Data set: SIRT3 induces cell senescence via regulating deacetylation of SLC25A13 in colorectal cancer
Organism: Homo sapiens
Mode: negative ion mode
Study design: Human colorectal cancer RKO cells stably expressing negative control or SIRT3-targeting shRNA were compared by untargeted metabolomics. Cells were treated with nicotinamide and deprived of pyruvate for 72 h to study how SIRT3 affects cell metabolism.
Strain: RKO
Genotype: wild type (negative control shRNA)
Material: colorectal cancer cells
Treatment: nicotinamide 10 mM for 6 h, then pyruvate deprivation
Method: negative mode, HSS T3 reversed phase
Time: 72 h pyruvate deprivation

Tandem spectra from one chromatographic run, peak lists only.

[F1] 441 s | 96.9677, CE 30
78.957; 999
96.968; 177

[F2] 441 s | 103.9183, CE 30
103.918; 999
75.007; 102
72.991; 93
59.012; 32
74.023; 16
87.923; 12
79.921; 7
57.075; 6
64.913; 6

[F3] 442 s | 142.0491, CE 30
142.049; 999
99.043; 109
85.028; 66
99.080; 62
123.901; 47
55.985; 42

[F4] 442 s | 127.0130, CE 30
127.013; 999
82.028; 255
84.043; 103
100.038; 57
53.912; 41
50.919; 40

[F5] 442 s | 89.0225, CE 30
89.023; 999
60.991; 459
87.007; 29

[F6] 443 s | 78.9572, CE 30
78.957; 999
63.961; 30
71.032; 10
70.054; 6

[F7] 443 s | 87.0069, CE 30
87.007; 999
69.095; 87
60.052; 19
69.018; 17
59.012; 17

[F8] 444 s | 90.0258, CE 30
90.026; 999
60.991; 225
61.995; 198
62.996; 107
62.044; 18

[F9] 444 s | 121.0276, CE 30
121.028; 999
94.028; 158
108.020; 12
68.919; 12
93.032; 10
66.033; 9
61.987; 8

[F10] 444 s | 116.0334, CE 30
73.028; 999
99.924; 472
116.034; 127
99.007; 99
59.012; 52
98.023; 49
74.023; 43

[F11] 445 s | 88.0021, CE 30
60.991; 999
71.012; 41

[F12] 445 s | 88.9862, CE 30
60.991; 999
88.986; 505

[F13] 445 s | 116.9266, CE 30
116.927; 999
73.028; 244
99.924; 147
99.007; 22
59.012; 15
100.924; 15
74.023; 14
72.007; 14

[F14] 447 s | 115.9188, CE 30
73.028; 999
115.919; 666
99.924; 558
99.007; 89
74.023; 56
59.012; 49
72.044; 44

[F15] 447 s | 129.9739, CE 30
87.043; 999
61.987; 361
88.039; 201
69.033; 118
113.022; 114
86.059; 75
85.064; 66
59.012; 54
112.038; 48
85.028; 44

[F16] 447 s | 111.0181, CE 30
111.018; 999
83.048; 26
67.017; 11
68.012; 10
70.028; 9
55.017; 8
84.044; 7

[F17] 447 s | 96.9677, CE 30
78.957; 999
96.968; 170

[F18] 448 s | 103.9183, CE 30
103.918; 999
72.991; 127
75.007; 93
59.012; 36
74.023; 18
87.923; 14
72.007; 11
71.940; 7

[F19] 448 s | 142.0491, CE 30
142.049; 999
99.043; 80
114.054; 74
75.007; 48
54.903; 42
99.079; 40

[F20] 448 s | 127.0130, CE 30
127.013; 999
82.028; 235
84.043; 91
86.023; 79
83.049; 56
112.005; 44
55.017; 44

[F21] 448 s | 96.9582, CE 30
78.957; 999
96.958; 458

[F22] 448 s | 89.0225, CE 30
89.023; 999
60.991; 546
71.012; 36

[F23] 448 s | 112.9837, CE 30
68.994; 999
69.033; 362
85.028; 247
84.988; 65
112.984; 53
73.086; 49
105.996; 47

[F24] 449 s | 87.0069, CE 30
87.007; 999
69.095; 53
59.012; 29
51.117; 23
56.654; 19

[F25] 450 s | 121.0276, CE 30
121.028; 999
94.028; 152
108.020; 11
93.033; 10
66.033; 9
61.986; 8

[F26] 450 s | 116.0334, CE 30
73.028; 999
99.924; 609
116.034; 105
99.007; 89
59.012; 65
98.023; 49
88.038; 43
74.023; 40

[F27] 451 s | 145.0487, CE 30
101.059; 999
83.048; 768
102.054; 757
145.048; 643
102.033; 375
115.919; 175
128.033; 174
99.079; 148
102.061; 121
59.012; 95

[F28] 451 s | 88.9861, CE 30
60.991; 999
88.986; 597
71.012; 45

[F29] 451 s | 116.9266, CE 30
116.927; 999
73.028; 317
99.924; 133
99.007; 31
74.023; 23
100.924; 16
59.012; 16
72.007; 15

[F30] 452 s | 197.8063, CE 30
197.806; 999
162.837; 876
160.840; 306
103.918; 244
141.911; 121
122.892; 82
61.987; 45
169.905; 43
123.900; 43

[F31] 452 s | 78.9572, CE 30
78.957; 999
63.961; 39

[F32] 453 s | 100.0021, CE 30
100.002; 999
57.033; 698
72.991; 367
73.028; 354
59.012; 211
70.077; 67
71.012; 67
86.889; 36
70.059; 34

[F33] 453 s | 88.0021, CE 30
60.991; 999

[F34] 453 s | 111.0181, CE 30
111.018; 999
67.028; 15
68.012; 15
83.012; 12
67.017; 10

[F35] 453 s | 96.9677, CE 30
78.957; 999
96.968; 178

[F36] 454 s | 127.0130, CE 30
127.013; 999
82.028; 345
84.043; 272
69.935; 96
83.048; 87
86.023; 73
51.989; 53

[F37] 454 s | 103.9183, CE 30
103.918; 999
72.991; 100
75.007; 92
74.023; 48
72.007; 34
59.012; 30
87.923; 13
66.883; 7

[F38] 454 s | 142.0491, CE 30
142.049; 999
69.885; 102
99.043; 81
75.007; 63
85.028; 56
69.889; 51
118.912; 48
125.058; 45
137.929; 41

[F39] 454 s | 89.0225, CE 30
89.023; 999
60.991; 512

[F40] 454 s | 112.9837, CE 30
68.994; 999
69.033; 300
85.028; 149
112.984; 43

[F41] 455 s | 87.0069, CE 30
87.007; 999
69.093; 85
59.012; 20
55.961; 17

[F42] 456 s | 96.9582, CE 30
78.957; 999
96.958; 300

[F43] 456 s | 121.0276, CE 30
121.028; 999
94.028; 135
108.020; 13
68.919; 11
66.033; 10
93.033; 8

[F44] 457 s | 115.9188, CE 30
73.028; 999
115.919; 648
99.924; 562
99.007; 107
74.023; 81
59.012; 71
98.023; 60
88.038; 47

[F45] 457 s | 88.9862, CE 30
60.991; 999
88.986; 539
71.012; 68

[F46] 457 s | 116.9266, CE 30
116.927; 999
73.028; 316
99.924; 143
74.023; 31
99.007; 26
100.924; 18
59.012; 18
72.007; 14
71.048; 14

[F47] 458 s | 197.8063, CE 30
197.806; 999
162.837; 855
160.840; 309
103.918; 199
141.911; 90
122.892; 64
169.906; 40

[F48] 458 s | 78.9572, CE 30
78.957; 999
63.961; 17

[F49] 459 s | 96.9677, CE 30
78.957; 999
96.968; 175

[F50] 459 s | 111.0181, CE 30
111.018; 999
68.012; 15
67.028; 13
83.048; 10
73.931; 6

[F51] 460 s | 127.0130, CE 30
127.013; 999
82.028; 350
69.937; 100
84.044; 100
83.048; 97

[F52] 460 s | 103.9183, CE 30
103.918; 999
72.991; 91
75.007; 83
74.023; 51
87.924; 33
72.007; 31
59.012; 31
96.130; 7
73.974; 7

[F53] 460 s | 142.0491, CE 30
142.049; 999
99.043; 98
69.885; 81
71.048; 47
59.066; 43

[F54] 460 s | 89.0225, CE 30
89.023; 999
60.991; 527
71.012; 38

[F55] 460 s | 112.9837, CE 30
68.994; 999
69.033; 267
85.028; 221
112.984; 71

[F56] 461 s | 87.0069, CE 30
87.007; 999
59.012; 70
75.927; 18
52.026; 15

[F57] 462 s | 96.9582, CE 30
78.957; 999
96.958; 247

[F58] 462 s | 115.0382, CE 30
99.924; 999
74.023; 880
98.023; 678
71.049; 674
59.012; 664
88.039; 662
115.038; 608
72.043; 446
97.929; 407
70.028; 93

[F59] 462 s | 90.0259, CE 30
90.026; 999
60.991; 204
61.995; 157
62.995; 74
72.015; 20

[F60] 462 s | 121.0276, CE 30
121.028; 999
94.028; 130
66.033; 12
68.917; 9
108.020; 9
93.033; 9
61.987; 8

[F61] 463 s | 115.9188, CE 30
73.028; 999
115.919; 584
99.924; 521
99.007; 100
59.012; 61
74.023; 60
98.023; 53
88.038; 44

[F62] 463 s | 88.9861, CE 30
60.991; 999
88.986; 493

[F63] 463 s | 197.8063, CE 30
197.806; 999
162.837; 855
160.840; 330
103.918; 149
141.911; 67
122.892; 46

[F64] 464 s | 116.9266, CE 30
116.927; 999
73.028; 243
99.924; 143
99.007; 28
74.023; 24
72.007; 16
100.924; 14
59.012; 13

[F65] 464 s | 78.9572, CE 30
78.957; 999
63.961; 14

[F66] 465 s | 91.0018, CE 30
62.996; 999
65.013; 436
51.903; 235

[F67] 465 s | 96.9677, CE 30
78.957; 999
96.968; 170

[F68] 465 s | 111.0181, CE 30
111.018; 999
67.028; 17
68.012; 16
67.017; 16
83.012; 10

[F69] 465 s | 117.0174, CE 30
73.028; 999
99.924; 495
117.018; 240
74.023; 99
99.007; 97
72.007; 72
100.924; 67
59.012; 47
71.048; 43

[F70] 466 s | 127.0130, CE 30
127.013; 999
82.028; 360
84.043; 121
83.048; 72
99.007; 66
70.887; 52

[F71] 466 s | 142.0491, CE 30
142.049; 999
99.043; 177
69.936; 168
97.075; 42
58.967; 36

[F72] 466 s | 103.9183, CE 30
103.918; 999
72.991; 108
75.007; 93
59.012; 47
74.023; 39
87.923; 30
69.885; 16
72.007; 14
90.044; 9

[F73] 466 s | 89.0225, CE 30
89.023; 999
60.991; 420
71.012; 17

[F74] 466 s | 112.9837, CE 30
68.994; 999
69.033; 318
85.028; 267
112.983; 71
71.012; 62
57.033; 41

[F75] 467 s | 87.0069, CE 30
87.007; 999
59.012; 39
63.989; 22

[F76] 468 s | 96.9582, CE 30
78.957; 999
96.958; 300

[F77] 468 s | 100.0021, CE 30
100.002; 999
57.033; 796
72.991; 378
73.028; 288
59.012; 210
83.012; 56
71.012; 43
55.017; 34

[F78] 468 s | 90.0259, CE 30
90.026; 999
60.991; 184
61.995; 161
62.996; 34
77.014; 23

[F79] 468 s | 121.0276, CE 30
121.028; 999
94.028; 152
108.020; 13
68.919; 10
66.033; 9
61.987; 8

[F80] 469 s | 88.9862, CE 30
60.991; 999
88.986; 598

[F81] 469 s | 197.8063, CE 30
197.806; 999
162.837; 857
160.840; 318
103.918; 145
141.911; 65
122.892; 48

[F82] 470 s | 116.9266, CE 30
116.927; 999
73.028; 271
99.924; 138
99.007; 25
74.023; 23
100.924; 17
59.012; 13
72.007; 12

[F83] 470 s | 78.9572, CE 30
78.957; 999
63.961; 25

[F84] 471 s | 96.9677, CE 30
78.957; 999
96.968; 191

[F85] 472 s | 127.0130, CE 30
127.013; 999
82.028; 297
84.044; 72
83.048; 63
85.028; 44

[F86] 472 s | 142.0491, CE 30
142.049; 999
99.043; 91
69.936; 66
114.054; 39

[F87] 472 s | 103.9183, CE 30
103.918; 999
75.007; 130
72.991; 117
59.012; 50
87.923; 42
74.023; 18
72.007; 8
85.928; 8
66.047; 6

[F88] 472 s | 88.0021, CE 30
60.991; 999

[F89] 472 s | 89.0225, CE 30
89.023; 999
60.991; 545

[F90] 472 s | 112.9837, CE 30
68.994; 999
69.033; 259
85.028; 236
112.984; 41
72.007; 40

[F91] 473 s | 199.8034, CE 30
199.803; 999
162.837; 655
164.834; 591
110.968; 144
103.918; 113
88.986; 70
143.907; 49
124.889; 39
139.111; 34
156.101; 27

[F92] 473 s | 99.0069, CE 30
99.007; 999
71.012; 411
72.991; 334
55.017; 246
80.961; 89

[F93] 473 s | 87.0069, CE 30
87.007; 999
69.396; 115
54.274; 30
73.063; 29
52.256; 29

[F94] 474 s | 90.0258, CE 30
90.026; 999
61.995; 185
60.991; 158
62.996; 89
53.905; 17
72.085; 17

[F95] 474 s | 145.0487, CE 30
101.059; 999
102.054; 716
83.048; 690
145.049; 449
102.033; 340
128.033; 293
115.919; 155
99.080; 98
81.032; 93
58.028; 74

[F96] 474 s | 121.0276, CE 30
121.028; 999
94.028; 156
66.033; 13
68.920; 11
108.020; 11
93.033; 10

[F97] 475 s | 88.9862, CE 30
60.991; 999
88.986; 652
71.012; 46

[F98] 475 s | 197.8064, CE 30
197.806; 999
162.837; 882
160.840; 314
103.918; 127
141.911; 62
122.892; 42

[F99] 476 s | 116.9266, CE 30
116.927; 999
73.028; 311
99.924; 134
99.007; 30
74.023; 24
59.012; 19
100.924; 15
74.031; 14
72.007; 13

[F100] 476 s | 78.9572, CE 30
78.957; 999
63.961; 21
